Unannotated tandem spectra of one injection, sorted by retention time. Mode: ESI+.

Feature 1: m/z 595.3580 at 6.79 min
122.036=41
128.953=42
147.084=36
160.074=45
184.074=100
185.076=45
220.935=39
226.944=32
255.013=34
299.095=49
313.267=40
343.193=39
358.200=33
389.218=38
420.891=37
421.340=37
445.266=34
575.326=35

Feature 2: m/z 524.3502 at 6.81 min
104.108=47
105.113=6
127.111=7
155.008=7
184.071=100
185.076=8
186.072=6
217.083=6
258.109=6
281.171=5
282.909=6
297.009=5
334.230=5
341.303=25
506.354=17
506.398=6
508.370=6
524.356=17

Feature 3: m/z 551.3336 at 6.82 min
104.107=81
122.040=89
123.120=100
140.074=69
184.069=74
212.066=69
252.088=80
261.132=71
269.132=74
270.312=86
276.939=80
299.036=86
318.975=91
319.191=99
411.266=79
447.301=66
549.207=64
549.375=67

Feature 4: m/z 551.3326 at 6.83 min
120.968=60
149.036=49
181.082=52
184.070=100
193.043=51
203.067=65
220.933=52
223.092=51
252.066=59
262.911=52
270.320=52
270.922=48
278.891=50
334.064=74
388.211=53
453.151=51
462.258=53
549.354=54

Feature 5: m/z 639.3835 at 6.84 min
123.041=15
184.072=100
185.079=17
217.116=16
233.112=13
335.109=15
337.170=18
368.004=17
368.898=17
370.214=15
420.259=17
467.222=17
485.087=14
504.341=14
518.917=19
522.341=15
523.351=14
593.358=15

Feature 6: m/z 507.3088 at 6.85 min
107.966=67
121.101=68
123.111=100
158.966=67
162.945=72
170.117=87
187.065=67
225.147=71
231.120=99
243.119=65
258.127=69
284.905=71
337.861=64
352.039=73
419.260=69
435.224=64
477.459=67
505.226=96

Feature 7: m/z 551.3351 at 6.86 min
123.043=85
124.998=99
157.092=100
163.115=63
208.100=82
220.929=61
262.920=70
263.194=96
281.910=90
305.246=70
316.665=75
363.171=63
377.235=72
425.928=69
440.876=64
466.236=63
481.241=88
535.245=63

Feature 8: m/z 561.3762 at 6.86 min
95.082=71
158.963=97
184.077=73
213.111=71
220.935=77
226.951=81
254.921=76
279.060=71
335.178=81
339.172=69
347.183=82
371.245=82
405.836=77
451.998=100
455.177=92
485.288=69
487.258=74
505.387=76

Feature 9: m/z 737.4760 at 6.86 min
164.077=44
184.069=100
186.078=46
191.107=52
208.953=47
210.963=51
211.991=50
226.950=47
253.129=43
289.214=63
309.083=44
310.989=44
366.196=49
453.243=64
462.882=62
576.320=46
637.362=53
734.429=43

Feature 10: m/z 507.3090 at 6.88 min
104.107=100
137.054=36
142.057=39
235.133=42
242.886=45
267.122=48
293.968=36
321.164=36
321.200=41
336.048=39
342.102=39
371.156=38
373.279=43
403.309=34
421.810=38
451.287=40
462.312=57
505.337=34

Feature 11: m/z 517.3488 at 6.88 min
158.960=56
175.032=52
235.130=79
266.147=100
272.982=49
283.040=66
300.159=71
309.131=66
314.897=55
329.257=54
339.296=60
341.311=61
421.213=58
451.803=62
457.327=49
459.355=64
514.905=54
515.385=64

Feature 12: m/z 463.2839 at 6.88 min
104.107=100
109.112=94
142.040=70
199.118=90
258.092=78
275.124=62
287.089=60
294.319=85
299.050=59
304.151=82
309.198=59
320.266=63
337.147=59
338.168=68
403.269=77
417.797=67
461.266=84
461.303=74

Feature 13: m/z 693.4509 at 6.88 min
125.098=49
133.083=57
162.998=61
184.072=100
216.930=51
227.959=48
248.056=61
276.168=54
285.923=49
301.212=61
319.053=60
358.867=50
433.697=52
437.256=50
476.897=50
568.510=54
655.867=51
691.182=51

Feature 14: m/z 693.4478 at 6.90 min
184.069=100
220.929=43
237.946=49
241.110=50
247.011=38
251.138=48
256.187=46
309.125=40
316.240=45
336.936=38
369.268=43
429.195=43
554.641=47
564.603=47
587.298=43
617.744=38
669.769=47
691.455=51

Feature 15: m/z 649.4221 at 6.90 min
184.069=100
218.037=56
220.028=46
237.848=56
252.104=56
255.156=51
287.116=52
310.926=56
333.947=44
350.133=45
367.141=44
395.716=56
401.234=44
406.068=56
446.897=49
483.303=44
582.341=44
589.335=44

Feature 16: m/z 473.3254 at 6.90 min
121.062=81
149.182=100
195.966=83
200.962=68
224.902=64
292.836=70
300.925=71
322.900=77
387.215=81
407.172=68
410.830=81
413.129=83
413.351=74
415.239=64
440.830=71
451.317=72
457.334=86
464.077=74

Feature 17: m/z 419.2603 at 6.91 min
127.035=73
142.059=80
157.047=100
166.061=65
177.124=62
195.064=68
203.177=54
246.986=56
272.155=75
275.203=84
287.190=61
293.134=65
294.146=58
309.146=56
357.207=66
359.230=67
361.220=67
361.270=71

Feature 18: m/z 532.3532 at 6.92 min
104.107=27
106.114=5
146.981=8
177.028=5
184.066=5
193.079=5
203.006=5
225.045=4
246.732=5
284.166=6
322.353=5
391.991=4
419.161=5
472.116=6
473.301=100
474.059=4
474.303=38
475.304=4

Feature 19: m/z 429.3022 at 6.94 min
135.042=50
137.133=33
138.985=39
158.978=12
164.141=22
184.072=45
189.082=26
268.141=26
283.271=43
292.162=38
311.292=100
311.768=23
312.306=26
315.197=24
367.259=28
387.242=43
397.178=33
407.151=30

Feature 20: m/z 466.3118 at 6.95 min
107.967=17
121.033=9
124.937=10
125.001=10
133.067=10
142.026=9
171.006=12
181.025=11
227.136=12
294.313=100
295.312=37
296.313=9
312.320=17
313.331=12
369.363=9
392.307=23
463.304=11
466.314=9

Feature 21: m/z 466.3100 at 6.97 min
98.984=7
141.062=7
155.012=11
161.133=7
233.090=9
245.028=7
288.912=7
294.314=100
295.312=26
308.155=7
312.325=34
313.333=7
374.329=8
379.235=7
383.865=7
392.290=9
463.306=8
464.350=10

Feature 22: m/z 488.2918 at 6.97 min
121.107=15
125.129=15
171.100=17
176.989=29
185.083=22
194.997=27
195.016=19
197.076=15
289.145=15
292.880=20
351.075=15
365.289=19
366.313=20
427.252=25
431.312=17
443.369=17
445.266=100
448.298=18

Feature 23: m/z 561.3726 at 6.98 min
135.002=85
161.055=90
167.982=79
184.074=65
201.094=92
207.984=81
209.071=90
220.929=71
288.926=97
334.878=92
346.819=89
353.081=98
363.246=73
378.879=71
379.092=81
415.347=100
500.329=81
501.278=71

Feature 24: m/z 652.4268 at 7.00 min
166.084=16
175.952=14
184.073=100
185.075=24
193.079=11
201.106=16
208.137=14
226.945=23
263.117=13
293.170=12
369.223=11
379.934=12
466.868=14
516.353=12
517.005=11
649.469=11
650.345=12
650.497=13

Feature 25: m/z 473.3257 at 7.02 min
95.090=56
123.045=58
133.102=54
146.106=51
176.944=87
183.031=61
200.953=70
201.089=70
256.085=62
284.109=100
293.174=61
294.180=52
319.213=73
387.141=62
407.325=63
439.327=61
457.375=86
459.327=54

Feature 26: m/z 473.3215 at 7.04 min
158.958=67
177.089=67
184.072=72
200.945=77
206.921=61
211.131=80
238.939=84
277.960=100
306.008=66
334.962=95
372.215=80
395.288=86
421.078=89
428.033=67
435.211=80
439.318=67
461.243=69
471.299=67

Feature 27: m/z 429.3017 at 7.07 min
109.110=97
121.103=84
123.080=79
140.958=58
150.126=62
158.965=59
159.111=78
184.072=53
185.126=55
209.131=59
213.162=74
227.170=71
245.150=82
309.888=100
325.167=84
375.300=58
382.911=71
427.354=85

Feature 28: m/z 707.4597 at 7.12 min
129.055=37
184.073=100
188.038=44
226.950=39
262.932=50
263.924=36
346.215=37
346.911=46
423.179=52
423.228=37
435.168=42
446.050=39
533.330=39
549.173=35
620.302=34
645.388=35
705.453=37
705.504=36

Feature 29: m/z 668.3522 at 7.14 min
143.077=18
165.109=18
184.071=80
225.105=22
267.262=28
288.919=30
328.925=17
355.295=20
385.177=22
421.265=19
456.804=19
483.368=100
484.367=42
485.235=17
499.378=18
585.120=18
665.488=19
666.448=22

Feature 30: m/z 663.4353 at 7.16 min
123.085=33
158.968=30
184.072=100
185.086=27
223.097=32
226.950=26
321.907=28
361.277=27
449.332=25
469.318=34
483.356=26
506.931=31
536.429=26
537.296=28
541.451=28
591.390=27
657.536=26
661.486=25

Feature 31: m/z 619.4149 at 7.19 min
90.978=49
140.078=51
158.968=50
178.785=51
184.071=100
235.093=64
235.179=69
249.163=56
276.125=49
289.142=53
289.924=52
321.157=53
328.953=55
331.231=66
349.180=48
434.281=52
474.795=53
603.398=49

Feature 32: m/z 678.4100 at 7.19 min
107.965=12
184.072=100
187.108=14
200.957=27
208.002=13
231.052=16
268.114=12
289.142=12
327.155=12
361.095=12
361.272=15
392.893=13
418.884=12
430.920=13
459.824=12
516.460=13
643.363=12
657.417=13

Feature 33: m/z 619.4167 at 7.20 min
113.064=84
158.961=81
184.063=73
204.003=72
206.023=89
226.957=84
273.029=68
289.133=73
303.163=69
330.906=72
347.112=100
347.895=77
365.268=73
379.166=79
440.358=89
474.142=80
558.416=76
603.429=71

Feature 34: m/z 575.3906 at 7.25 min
116.995=73
121.104=87
184.069=100
223.100=80
226.945=80
289.153=73
301.243=69
311.249=77
401.821=89
411.053=69
420.879=70
431.351=98
437.394=81
471.261=81
505.289=81
529.346=80
540.359=92
573.376=69

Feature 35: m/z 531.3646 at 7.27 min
104.135=100
117.090=81
134.072=74
137.092=100
158.971=87
164.080=74
187.095=79
213.047=72
222.191=87
270.136=62
278.910=78
305.239=65
329.999=75
335.258=68
350.871=63
421.136=94
435.297=68
441.328=63

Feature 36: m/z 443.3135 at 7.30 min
95.084=78
97.064=90
123.080=82
135.007=86
159.111=64
163.113=96
176.976=78
185.081=100
194.934=85
239.176=64
241.085=69
253.189=78
290.068=88
314.131=64
329.103=68
330.111=62
357.283=65
415.317=75

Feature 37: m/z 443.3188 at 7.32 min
107.089=82
109.098=61
116.074=60
135.119=74
147.121=70
174.993=59
178.095=58
203.109=75
227.146=65
252.063=62
258.227=61
264.277=59
309.164=61
322.904=61
329.110=72
376.243=100
425.339=69
426.344=97

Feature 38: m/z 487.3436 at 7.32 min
159.071=90
177.082=67
184.069=87
216.925=80
218.924=87
219.017=93
255.942=87
270.120=95
291.857=85
295.137=97
305.152=100
327.260=75
345.272=70
361.281=63
442.910=63
445.284=95
470.272=92
482.744=87

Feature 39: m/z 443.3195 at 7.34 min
137.135=66
140.111=64
157.103=74
159.116=84
160.129=84
163.107=80
163.153=64
175.116=99
183.031=72
184.071=64
220.935=71
227.103=83
232.929=68
262.226=75
290.138=83
299.184=63
307.235=68
425.348=100

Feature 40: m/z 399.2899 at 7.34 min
121.099=63
123.118=60
125.929=72
143.083=78
169.018=37
211.029=82
211.197=90
236.873=28
239.138=72
241.975=68
258.149=63
315.150=80
323.257=75
330.974=90
353.088=85
357.153=100
397.308=68

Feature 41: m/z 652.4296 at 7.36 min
158.970=20
168.078=12
181.054=17
184.071=100
211.107=14
287.173=14
330.978=21
365.282=13
366.896=15
391.880=14
402.877=14
446.206=14
467.367=14
469.287=14
486.339=14
548.484=12
565.349=13
630.530=13

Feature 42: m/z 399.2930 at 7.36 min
102.068=44
105.067=61
113.093=45
125.100=75
125.131=55
136.114=58
141.018=41
151.144=91
171.113=49
181.982=68
194.936=40
248.244=41
315.154=66
317.157=59
317.842=60
319.213=100
321.200=52
337.871=41

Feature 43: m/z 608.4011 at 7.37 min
125.002=14
184.072=100
185.075=33
191.787=15
200.950=29
243.131=11
247.207=10
268.963=10
276.194=10
287.116=11
295.218=11
305.263=11
321.228=12
382.121=11
391.318=12
393.284=12
436.228=12
561.306=11

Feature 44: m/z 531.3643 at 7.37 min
104.105=64
158.960=82
185.986=60
224.929=62
238.960=58
262.932=74
264.270=64
313.246=76
319.216=82
324.880=68
376.238=58
419.141=100
419.300=72
445.341=58
446.152=75
449.146=60
459.334=69
497.285=78

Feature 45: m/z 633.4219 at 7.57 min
181.020=40
184.070=100
188.035=40
216.922=41
226.946=99
317.125=34
354.065=37
362.928=35
412.001=35
424.848=37
428.869=30
432.848=40
468.292=35
477.228=31
505.355=35
553.834=35
597.411=34
630.397=31

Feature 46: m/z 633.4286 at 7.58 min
151.035=68
178.975=70
184.072=100
200.951=80
226.176=76
257.039=70
277.185=80
279.183=69
378.330=79
394.297=87
407.168=84
417.229=69
447.323=66
475.222=70
548.342=76
592.374=66
593.595=87
631.448=82

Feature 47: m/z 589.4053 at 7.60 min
104.103=100
137.062=90
167.069=65
226.958=75
239.164=65
248.951=75
265.100=71
289.156=84
335.291=75
336.940=75
371.161=71
385.182=66
387.000=85
387.282=71
412.879=84
419.350=81
575.409=78
587.323=76

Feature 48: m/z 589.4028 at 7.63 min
113.064=68
146.986=70
158.961=58
196.013=53
209.109=49
226.954=100
249.108=47
266.911=46
270.919=44
309.153=45
349.159=66
379.337=68
385.178=49
415.284=54
471.291=57
487.390=59
510.402=76
525.420=48

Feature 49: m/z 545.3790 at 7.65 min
111.069=77
121.102=59
135.118=76
257.074=54
258.995=64
324.889=68
329.179=83
370.831=44
376.985=51
381.134=59
401.311=44
440.844=44
445.053=54
449.337=60
474.329=68
489.379=62
504.275=55
543.343=100

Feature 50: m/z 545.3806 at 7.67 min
135.003=66
147.061=80
188.989=74
218.046=68
232.116=57
275.914=100
279.123=69
292.936=89
317.247=62
324.021=95
331.657=80
343.231=72
368.268=60
413.291=82
437.278=62
486.350=71
487.268=65
542.393=74

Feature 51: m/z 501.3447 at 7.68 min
107.962=63
122.979=51
134.109=83
149.124=71
158.960=83
162.943=84
165.053=56
197.130=100
201.126=69
256.245=56
323.234=46
327.217=53
425.288=39
454.227=44
456.215=63
479.253=74
498.370=69
499.299=60

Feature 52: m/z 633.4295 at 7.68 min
111.052=26
158.969=36
184.075=100
209.123=26
213.175=29
263.021=33
279.027=32
333.239=33
346.906=32
378.348=32
393.290=26
413.348=26
428.772=28
479.105=27
510.807=26
631.341=25
631.393=25
631.453=30

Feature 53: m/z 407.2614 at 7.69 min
90.973=38
109.100=32
123.117=44
136.931=40
149.022=49
198.921=35
226.948=43
242.915=42
274.886=41
281.170=65
282.183=40
295.145=100
296.074=31
296.147=67
335.130=41
335.195=38
351.326=35
365.161=38

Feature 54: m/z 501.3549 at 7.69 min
158.961=46
177.052=38
194.997=87
207.067=71
226.954=62
240.977=100
258.150=61
259.183=74
294.928=52
316.878=78
321.097=78
399.020=61
412.114=85
446.337=67
447.347=55
460.252=75
496.815=84
499.293=58

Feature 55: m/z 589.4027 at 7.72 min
158.960=89
177.010=95
185.069=83
228.019=91
243.048=74
266.114=82
276.919=80
277.108=82
291.095=100
304.224=78
340.907=89
345.068=85
438.097=83
445.257=83
473.379=78
489.368=91
523.295=77
550.799=83

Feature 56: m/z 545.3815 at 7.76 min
136.073=72
137.059=63
151.006=74
184.083=58
187.078=59
209.011=74
215.102=64
265.190=58
292.884=80
301.098=100
333.118=68
356.173=64
373.191=74
409.295=65
470.306=59
528.302=69
542.016=62
543.402=59

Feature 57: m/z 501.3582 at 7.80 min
107.967=90
150.031=89
151.077=100
151.113=74
158.963=67
179.076=90
187.076=77
226.948=87
232.920=74
237.124=67
269.149=74
280.894=75
316.031=72
331.254=79
382.739=74
391.062=80
443.307=72
453.348=71

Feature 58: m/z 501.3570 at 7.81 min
90.979=93
107.968=72
110.069=62
131.087=96
151.077=82
158.961=62
170.016=100
226.943=65
254.766=59
261.026=87
328.114=88
350.272=75
366.144=71
377.301=93
445.263=54
445.338=71
457.278=51
499.357=79

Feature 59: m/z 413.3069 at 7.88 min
133.107=69
147.119=55
150.124=75
153.090=58
163.973=47
205.097=100
233.103=55
287.201=75
295.155=53
313.212=52
342.156=51
344.224=64
347.262=60
370.127=51
371.100=37
371.158=69
377.325=75
393.318=37

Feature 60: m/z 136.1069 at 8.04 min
93.069=16
106.063=47
118.067=16
119.073=16
120.081=35
121.090=100
121.990=6
122.087=11
134.097=23
136.107=19

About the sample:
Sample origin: Acropora yongei
Instrument: maXis
Material: coral tissue extract
Extract: 70% methanol
Method: C18 UPLC, positive ESI, maXis Q-TOF
Study: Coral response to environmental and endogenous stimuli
